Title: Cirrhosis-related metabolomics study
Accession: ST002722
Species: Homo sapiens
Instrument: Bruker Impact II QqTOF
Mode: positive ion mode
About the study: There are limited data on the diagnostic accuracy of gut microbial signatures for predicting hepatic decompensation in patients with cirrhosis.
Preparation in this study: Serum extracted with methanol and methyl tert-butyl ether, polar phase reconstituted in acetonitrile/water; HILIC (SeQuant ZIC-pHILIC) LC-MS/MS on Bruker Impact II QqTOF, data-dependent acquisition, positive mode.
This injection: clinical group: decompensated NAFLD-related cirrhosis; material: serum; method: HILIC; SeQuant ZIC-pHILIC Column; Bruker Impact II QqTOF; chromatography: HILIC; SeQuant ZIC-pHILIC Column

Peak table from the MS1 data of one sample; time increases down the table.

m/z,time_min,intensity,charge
312.130,6.63,1.8e3,-
420.258,6.63,8.7e2,-
524.306,6.63,7.4e2,-
149.080,6.63,7.3e2,-
743.434,6.63,7.0e2,-
113.059,6.63,5.5e2,-
521.293,6.63,5.3e2,-
593.362,6.63,3.9e2,-
144.980,6.63,3.5e2,-
240.101,6.66,2.1e3,-
572.363,6.66,1.6e3,2
517.327,6.66,1.2e3,-
158.081,6.66,9.9e2,-
632.370,6.66,9.0e2,-
518.324,6.71,2.4e3,-
333.144,6.71,1.2e3,-
180.086,6.71,1.2e3,-
228.195,6.71,1.1e3,-
783.574,6.71,9.3e2,-
116.070,6.71,8.3e2,-
620.888,6.71,6.8e2,-
729.592,6.71,4.2e2,-
162.075,6.76,2.4e3,-
144.065,6.76,1.4e3,-
683.434,6.76,9.5e2,-
197.117,6.76,8.3e2,-
636.407,6.76,7.0e2,2
530.825,6.76,6.1e2,-
642.393,6.76,6.0e2,-
626.891,6.76,5.9e2,-
565.355,6.81,1.3e3,-
627.895,6.81,9.7e2,2
571.355,6.81,8.8e2,-
132.101,6.81,7.7e2,-
246.206,6.86,1.6e3,-
296.115,6.86,9.9e2,-
186.112,6.86,9.5e2,-
691.940,6.86,9.4e2,-
691.436,6.86,5.3e2,-
201.086,6.91,1.5e3,-
